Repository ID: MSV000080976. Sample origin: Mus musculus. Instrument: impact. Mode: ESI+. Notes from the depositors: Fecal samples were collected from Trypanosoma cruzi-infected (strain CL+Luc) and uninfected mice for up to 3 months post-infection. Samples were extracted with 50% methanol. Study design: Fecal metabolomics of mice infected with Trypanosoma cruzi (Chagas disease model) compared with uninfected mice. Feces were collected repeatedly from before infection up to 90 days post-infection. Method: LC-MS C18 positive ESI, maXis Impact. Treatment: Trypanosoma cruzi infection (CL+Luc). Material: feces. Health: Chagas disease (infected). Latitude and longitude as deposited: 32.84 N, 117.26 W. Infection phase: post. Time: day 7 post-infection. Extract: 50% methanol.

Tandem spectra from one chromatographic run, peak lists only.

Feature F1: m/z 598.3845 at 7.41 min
m/z;abundance
598.382;999
569.870;18
569.380;14
563.882;18
563.378;50
562.875;94
562.374;157
462.269;13
361.182;10
327.185;10
313.194;10
230.118;13
201.102;10
175.140;25
164.927;9
157.125;9
131.077;76
117.098;30
109.110;14
103.084;19
103.046;19
81.037;10

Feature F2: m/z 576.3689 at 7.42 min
m/z;abundance
576.369;999
573.359;12
541.861;19
541.360;46
540.861;122
540.357;177
327.182;21
230.120;19
201.106;13
189.114;20
175.133;12
131.077;71
117.096;31
103.046;14

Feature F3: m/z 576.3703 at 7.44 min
m/z;abundance
576.369;999
574.368;14
573.389;11
573.349;16
572.837;11
547.867;16
547.363;11
541.873;9
541.371;18
540.864;91
540.358;109
519.002;9
385.223;13
375.204;10
233.180;13
230.124;11
201.103;9
175.138;29
157.111;11
131.076;64
117.097;28
87.049;10

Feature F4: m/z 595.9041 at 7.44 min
m/z;abundance
594.348;193
593.345;231
592.393;192
569.882;346
569.378;283
563.378;165
562.873;637
562.372;999
477.270;144
457.332;270
419.230;183
389.255;123
361.186;139
233.179;162
186.134;98
175.136;259
131.078;449
117.098;453
115.082;136
108.090;120
103.081;195
103.046;146
99.089;163
87.049;111

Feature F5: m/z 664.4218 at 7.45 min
m/z;abundance
664.421;999
662.450;18
661.459;16
635.919;15
635.453;17
629.422;16
628.905;32
628.395;43
612.421;16
609.346;18
551.312;13
389.247;16
377.183;14
313.205;27
233.179;31
131.077;36
117.097;44
103.045;13

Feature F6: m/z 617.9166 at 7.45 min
m/z;abundance
616.397;156
616.331;194
615.389;177
614.908;173
614.404;194
591.897;508
591.389;538
585.390;248
584.891;578
584.386;999
579.337;218
521.292;222
447.302;160
405.210;318
389.245;166
371.241;164
347.167;282
233.178;480
175.138;581
163.099;235
157.126;194
157.110;166
131.075;867
117.097;854
108.092;256
103.081;241
87.053;160

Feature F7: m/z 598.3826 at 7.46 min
m/z;abundance
598.382;999
595.353;7
595.299;6
593.357;13
570.391;8
569.878;9
569.382;22
563.381;6
562.869;20
562.371;23
535.311;9
477.271;13
420.227;5
419.223;6
389.253;8
361.188;17
303.143;9
233.177;6
175.138;12
157.128;9
142.946;6
131.075;16
117.098;26
115.082;5
103.046;15
99.087;7

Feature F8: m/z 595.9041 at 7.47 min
m/z;abundance
594.349;123
593.350;242
569.887;201
569.380;500
563.376;142
562.869;420
562.374;665
535.316;196
477.268;289
419.233;313
389.255;201
361.186;228
331.209;137
313.204;236
303.144;185
233.179;276
193.070;112
175.137;726
172.098;142
151.083;113
136.050;120
131.077;338
117.096;999
115.082;117
108.092;117
103.083;125
103.045;409
99.088;192

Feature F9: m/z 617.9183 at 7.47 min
m/z;abundance
616.331;392
615.398;270
614.905;170
614.411;239
591.894;519
591.403;430
584.886;339
584.852;218
584.379;256
580.330;172
579.333;245
521.298;368
505.334;207
463.251;422
429.287;161
405.215;440
389.261;209
347.169;319
313.203;198
259.142;174
233.179;294
175.139;631
165.096;161
163.103;205
157.107;228
131.076;413
117.096;999
103.045;533

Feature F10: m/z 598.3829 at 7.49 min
m/z;abundance
598.382;999
593.352;11
570.387;5
569.880;20
569.378;28
562.881;7
562.371;19
535.314;14
478.282;5
477.268;15
429.286;5
419.227;13
361.187;21
343.175;5
313.200;7
303.143;12
233.176;7
205.111;5
175.138;16
157.108;5
142.944;6
131.076;10
117.097;24
103.047;20
99.086;5
87.050;6
81.039;5

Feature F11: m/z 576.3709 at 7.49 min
m/z;abundance
576.370;999
573.365;7
549.322;8
548.368;9
547.866;15
547.368;21
541.360;5
540.863;15
540.358;23
491.283;11
447.293;5
433.245;14
429.289;6
389.264;5
375.196;18
317.158;6
313.204;12
276.068;6
233.174;11
175.139;19
161.089;7
157.129;6
131.076;7
117.097;28
103.046;19
87.050;8
81.039;7

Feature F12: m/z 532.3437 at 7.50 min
m/z;abundance
532.342;999
497.338;101
496.837;207
496.333;443
345.195;15
132.077;14
131.076;65
117.095;18
103.084;15

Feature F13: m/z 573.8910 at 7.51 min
m/z;abundance
572.339;157
549.325;422
548.367;274
547.874;460
547.364;926
540.362;781
492.288;180
491.277;541
447.295;184
433.244;638
389.252;159
375.206;438
371.241;210
317.172;190
313.204;399
276.073;500
255.158;224
233.177;482
175.138;858
157.110;464
142.943;204
131.076;178
117.098;999
108.093;283
103.046;450
99.089;192
87.050;224

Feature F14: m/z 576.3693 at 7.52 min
m/z;abundance
576.369;999
573.400;6
550.327;6
549.324;9
548.868;6
548.368;7
547.869;14
547.369;29
540.862;10
540.361;19
491.286;7
433.247;12
389.252;7
376.201;8
375.204;19
331.213;8
317.157;8
276.071;13
233.178;7
175.135;13
161.085;5
157.126;7
157.112;6
131.078;6
117.098;22
115.083;6
108.092;5
103.045;9

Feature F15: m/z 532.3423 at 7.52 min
m/z;abundance
532.342;999
505.335;20
497.839;26
497.337;92
496.833;299
496.732;15
496.331;386
443.262;24
371.246;15
175.140;22
157.109;14
131.076;94
95.093;14

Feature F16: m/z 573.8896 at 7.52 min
m/z;abundance
572.337;232
549.331;604
547.873;491
547.366;769
545.368;228
541.369;182
540.356;522
491.284;560
434.247;230
433.252;582
429.280;196
389.249;493
375.199;647
317.161;647
313.195;185
276.068;527
255.162;311
216.104;278
175.138;946
161.085;292
157.129;251
157.107;196
142.943;292
131.076;347
117.097;999
103.043;493
99.083;206

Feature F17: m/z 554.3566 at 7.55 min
m/z;abundance
554.355;999
525.854;21
525.358;45
519.348;19
518.341;26
505.318;12
487.318;12
389.218;16
331.174;11
313.273;11
313.199;12
259.143;11
175.137;14
165.097;11
145.093;14
117.095;38
117.059;17
87.049;15

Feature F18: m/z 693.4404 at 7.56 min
m/z;abundance
693.443;999
658.437;77
657.928;78
657.429;110
537.330;19
175.137;45
131.076;208
117.096;49
103.082;31

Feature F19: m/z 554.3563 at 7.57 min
m/z;abundance
554.356;999
545.373;7
526.361;15
525.852;28
525.358;37
519.345;12
518.350;10
505.307;13
494.324;8
447.269;18
389.261;12
389.222;11
331.211;8
331.177;12
175.134;10
157.129;7
145.090;7
131.076;9
117.096;31
117.064;15

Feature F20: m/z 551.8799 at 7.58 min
m/z;abundance
525.859;327
525.353;999
519.321;96
518.839;115
518.340;208
516.349;150
505.304;266
488.338;98
447.266;299
429.283;107
389.248;140
389.211;351
331.211;158
331.175;294
314.201;103
313.206;98
255.165;103
175.138;257
133.093;100
131.073;140
117.097;501
117.061;215
115.081;105

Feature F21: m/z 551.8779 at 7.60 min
m/z;abundance
548.369;175
525.852;633
525.356;999
518.347;322
505.303;175
447.259;302
429.280;220
389.215;670
331.212;215
313.204;195
255.160;173
233.183;191
175.136;240
117.097;449
117.063;251

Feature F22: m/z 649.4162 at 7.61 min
m/z;abundance
649.416;999
647.444;14
645.889;13
637.394;13
614.411;54
613.909;149
613.854;15
613.404;222
470.369;15
389.259;16
259.140;14
189.117;16
175.139;24
133.090;18
131.076;154
118.101;12
117.099;22
103.081;19

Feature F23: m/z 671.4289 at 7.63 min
m/z;abundance
671.429;999
668.414;12
642.931;21
642.433;18
636.917;13
636.420;24
635.917;46
635.422;67
635.364;12
545.358;10
337.239;10
331.218;10
233.179;22
175.139;23
133.092;17
131.077;56
117.097;33
108.093;12
103.082;17
99.084;17
81.039;10

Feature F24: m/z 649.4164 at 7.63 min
m/z;abundance
649.416;999
647.448;31
646.427;11
614.913;15
614.411;31
613.905;74
613.407;109
347.170;12
313.199;11
233.179;24
189.117;11
175.138;29
157.130;17
131.074;66
117.097;37
115.081;13
103.081;17
99.085;14

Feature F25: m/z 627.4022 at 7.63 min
m/z;abundance
627.400;999
623.861;15
599.416;10
598.401;15
592.384;33
591.889;77
591.393;102
477.269;12
277.220;11
233.179;14
175.135;15
165.096;17
132.079;12
131.076;55
117.097;41
99.088;26

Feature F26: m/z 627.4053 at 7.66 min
m/z;abundance
627.403;999
624.380;6
623.877;7
603.407;6
598.397;17
592.396;13
591.896;33
591.390;54
535.309;10
419.234;14
389.252;10
361.184;11
331.208;7
313.201;13
233.176;9
189.118;9
186.128;9
175.139;24
157.109;7
131.076;39
117.097;32
115.080;8
108.090;8
103.081;10
87.051;10

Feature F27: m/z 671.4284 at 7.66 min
m/z;abundance
671.429;999
669.440;7
642.926;13
642.431;15
636.423;11
635.917;17
635.417;20
623.370;10
565.322;21
508.282;7
507.278;13
449.240;14
391.198;15
390.261;8
348.287;25
333.152;13
331.208;11
313.203;14
246.031;7
233.179;23
187.112;10
175.137;36
157.129;8
157.110;7
131.077;17
117.097;41
103.045;20
87.052;10

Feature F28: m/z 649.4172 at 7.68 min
m/z;abundance
649.416;999
647.418;6
637.376;14
621.423;9
620.917;12
620.417;27
613.912;9
613.401;13
579.335;9
521.298;19
463.253;14
405.211;14
389.253;13
347.166;12
331.211;8
313.202;15
255.161;8
233.178;13
175.138;30
157.129;12
157.108;9
131.075;8
118.100;6
117.097;39
115.082;7
108.092;6
103.046;16
87.052;6

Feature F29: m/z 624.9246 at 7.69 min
m/z;abundance
623.366;240
622.031;934
621.434;228
598.901;526
598.402;759
593.352;160
591.391;347
535.315;330
477.268;257
419.227;238
389.253;186
371.240;224
361.187;457
331.214;162
303.143;198
255.162;162
233.178;382
186.132;170
175.139;606
165.096;244
157.125;265
157.109;287
131.075;360
117.097;999
115.082;279
108.093;196
103.048;165
99.087;228

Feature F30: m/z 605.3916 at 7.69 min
m/z;abundance
605.390;999
603.414;12
576.890;9
576.394;12
570.387;10
569.886;16
569.379;34
547.369;8
492.285;9
491.272;6
459.262;7
433.245;13
375.195;11
371.246;6
331.218;12
317.164;10
291.226;8
175.139;21
166.135;7
165.096;39
137.108;6
131.078;14
117.098;42
115.082;8
108.091;9
103.047;13
99.087;8
87.049;9

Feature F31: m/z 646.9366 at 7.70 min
m/z;abundance
645.393;201
643.428;557
637.375;281
620.917;426
620.412;483
614.407;160
613.894;214
613.403;440
579.339;228
521.295;211
471.383;234
463.257;349
447.296;180
405.210;450
389.252;229
347.172;322
331.211;336
313.202;239
233.180;373
186.128;218
175.138;678
157.127;311
157.111;235
133.091;241
131.078;370
117.097;999
103.045;355
87.047;177

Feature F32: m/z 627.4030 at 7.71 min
m/z;abundance
627.403;999
599.409;6
598.902;25
598.403;17
593.353;10
591.899;7
591.394;14
535.311;11
477.271;16
420.234;8
419.227;14
389.253;9
371.240;9
361.185;17
331.214;9
313.203;10
303.145;7
233.178;8
186.129;6
175.138;23
157.124;8
157.111;6
131.076;10
117.097;27
103.044;12
99.087;7
87.051;7
81.038;8

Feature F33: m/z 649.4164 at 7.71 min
m/z;abundance
649.416;999
647.422;19
637.381;21
621.421;9
620.909;18
620.411;21
613.409;16
579.339;16
521.296;15
472.386;10
471.381;28
463.252;15
447.292;9
405.209;17
389.248;12
347.172;11
331.212;13
313.203;8
289.129;13
255.159;9
233.180;13
186.131;17
175.138;26
157.128;7
131.076;9
117.097;41
103.046;16
87.052;7

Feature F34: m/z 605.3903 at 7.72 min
m/z;abundance
605.390;999
603.404;9
577.388;6
576.890;11
576.384;21
570.371;6
569.883;8
569.374;18
549.330;10
547.357;7
491.286;12
433.244;10
389.253;10
375.199;9
371.242;6
317.166;6
313.207;6
233.181;13
175.139;31
166.102;6
165.096;51
161.089;8
157.129;13
131.077;13
118.099;6
117.097;33
103.045;11
99.087;6

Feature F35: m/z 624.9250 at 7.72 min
m/z;abundance
623.035;206
622.029;948
621.929;199
621.416;306
599.411;216
598.902;357
598.399;860
594.360;220
593.353;562
592.397;223
591.388;215
536.324;269
535.315;358
477.266;403
419.230;602
389.254;317
361.186;495
303.143;201
255.161;253
233.180;338
205.112;360
175.137;866
157.108;304
147.071;275
131.077;331
117.097;999
103.047;405
87.052;324

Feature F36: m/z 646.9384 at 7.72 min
m/z;abundance
645.376;309
644.450;227
643.927;401
643.425;800
637.376;425
620.916;561
620.414;559
614.392;203
613.893;380
613.397;464
580.339;246
521.290;302
472.394;384
471.383;999
463.255;522
405.218;503
389.258;345
387.201;183
347.168;494
289.133;186
233.179;384
186.129;524
175.138;637
157.107;315
131.077;356
117.097;956
103.048;334
99.086;425

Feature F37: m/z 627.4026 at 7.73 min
m/z;abundance
627.403;999
599.396;9
598.902;14
598.404;23
594.348;8
593.354;19
591.885;8
591.383;10
545.370;6
535.308;11
505.334;7
477.267;9
447.293;10
419.227;20
389.257;13
361.187;16
331.214;6
313.203;7
303.144;8
233.180;12
186.127;6
175.138;13
157.110;7
147.071;7
117.097;42
103.047;9
99.085;6
87.051;7

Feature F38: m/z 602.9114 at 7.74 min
m/z;abundance
601.359;329
599.398;513
577.393;201
576.891;497
576.387;885
569.882;524
569.380;429
550.335;201
549.323;532
491.286;395
447.292;255
433.243;598
389.252;435
375.200;778
371.247;221
331.214;225
317.157;405
313.198;361
233.179;415
175.137;638
165.096;548
161.088;385
157.110;205
151.079;215
117.096;999
115.084;199
103.045;636
99.087;299

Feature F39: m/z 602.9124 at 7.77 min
m/z;abundance
601.368;403
599.415;180
577.407;164
576.893;393
576.384;690
569.883;155
569.391;328
549.330;416
491.288;295
434.243;161
433.246;281
389.259;238
375.206;344
317.164;185
313.199;173
233.179;267
186.126;183
175.139;494
165.097;466
157.129;306
157.108;307
131.075;199
117.096;999
115.082;245
108.093;194
103.046;363
99.089;194
87.051;276

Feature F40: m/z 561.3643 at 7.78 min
m/z;abundance
561.364;999
559.375;65
559.031;44
558.692;103
558.358;178
558.026;121
526.353;120
525.854;215
525.808;29
525.352;431
519.315;30
403.234;26
327.187;28
175.139;25
131.078;73
117.097;63
108.090;24

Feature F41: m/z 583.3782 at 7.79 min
m/z;abundance
583.377;999
581.367;7
564.339;10
563.343;9
555.364;9
554.878;37
554.370;52
547.357;10
528.357;9
528.014;8
506.310;10
505.298;11
448.264;12
447.259;17
389.248;11
389.215;19
339.297;10
331.177;14
255.165;9
233.184;10
186.129;7
175.140;21
145.092;12
135.117;7
131.077;16
117.096;40
117.062;10
99.087;9

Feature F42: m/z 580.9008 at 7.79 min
m/z;abundance
579.340;196
578.031;175
563.345;211
554.882;283
554.376;999
547.369;457
447.268;158
390.220;170
389.254;208
389.219;366
313.205;163
255.160;151
233.180;163
175.138;600
157.109;155
145.094;141
131.074;243
117.098;492
117.061;221
99.086;186

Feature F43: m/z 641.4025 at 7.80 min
m/z;abundance
641.401;999
639.401;55
638.896;83
638.397;174
637.894;28
634.227;31
606.386;60
605.891;168
605.390;250
579.338;35
521.298;34
433.244;27
403.230;26
327.181;29
247.158;31
233.179;26
189.118;36
175.136;81
131.077;190
117.096;81
103.080;47
103.044;36

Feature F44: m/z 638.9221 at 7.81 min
m/z;abundance
637.400;123
636.403;255
635.900;394
635.401;441
608.361;112
606.397;304
605.889;534
605.394;999
599.394;130
576.869;122
405.213;105
347.169;148
233.179;122
193.116;115
175.138;214
165.094;136
131.077;766
117.097;198
115.081;153
103.044;137

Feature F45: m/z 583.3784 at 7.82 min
m/z;abundance
583.377;999
564.343;9
563.337;17
555.368;12
554.879;36
554.374;41
547.864;11
506.313;9
505.303;21
448.259;9
447.260;22
429.289;12
389.258;10
389.216;26
339.296;9
331.174;9
313.204;11
313.166;7
255.162;8
233.178;8
175.136;21
157.128;16
157.106;10
131.076;13
117.098;18
117.061;25
115.081;10
99.090;10

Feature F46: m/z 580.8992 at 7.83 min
m/z;abundance
578.398;174
577.884;356
577.376;180
563.349;216
558.355;162
554.878;999
554.373;710
505.301;479
487.303;196
447.248;437
389.213;310
331.176;176
255.160;198
233.178;259
223.114;158
175.139;336
157.128;226
145.112;154
145.091;194
117.097;771
117.062;230
115.081;198

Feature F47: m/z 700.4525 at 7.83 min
m/z;abundance
700.450;999
681.409;16
671.945;17
664.937;32
664.438;28
663.448;10
507.282;19
391.192;16
389.251;12
371.241;14
313.201;12
291.219;9
233.177;19
186.132;12
175.136;39
157.128;12
157.110;18
133.089;17
131.078;37
118.102;13
117.098;50
115.082;12
108.093;11
103.044;13
99.088;12

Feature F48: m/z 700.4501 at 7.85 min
m/z;abundance
700.450;999
681.406;10
671.947;12
671.441;13
623.373;11
565.327;14
507.276;16
449.237;9
447.295;9
391.198;17
389.259;10
371.242;8
333.158;11
313.205;13
291.223;8
255.165;11
233.177;17
186.130;18
177.121;9
175.140;41
157.107;14
133.093;10
131.075;22
117.097;47
115.081;11
108.093;9
99.087;10
81.038;9

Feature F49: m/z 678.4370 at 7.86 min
m/z;abundance
678.437;999
676.417;9
675.421;8
649.937;13
649.437;14
643.435;10
642.935;13
642.424;37
637.370;16
579.333;9
463.255;12
405.215;11
389.247;13
371.245;9
347.172;16
255.158;10
233.178;20
209.107;7
186.129;13
175.138;24
157.127;15
157.108;9
147.071;8
133.092;7
131.077;27
117.097;67
108.092;9
99.086;17

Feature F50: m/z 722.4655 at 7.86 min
m/z;abundance
722.463;999
719.969;11
697.428;9
693.451;13
686.406;11
667.393;23
609.346;30
551.305;12
493.258;11
447.297;12
435.224;16
389.252;19
377.176;14
331.211;13
319.141;10
313.203;14
255.162;19
233.180;22
215.156;10
186.127;16
175.138;49
157.109;18
131.074;16
117.097;48
115.080;11
103.047;24
99.087;16
87.053;24

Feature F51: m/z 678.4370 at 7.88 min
m/z;abundance
678.436;999
675.437;7
650.436;8
649.937;10
649.441;13
642.417;9
638.385;9
637.381;12
579.338;11
521.289;12
463.245;10
447.293;11
405.208;13
389.257;13
347.170;12
313.204;9
233.181;22
186.130;9
175.139;51
157.127;11
157.107;8
131.077;15
117.096;27
115.083;7
103.044;8
99.087;7
87.052;8
81.039;7
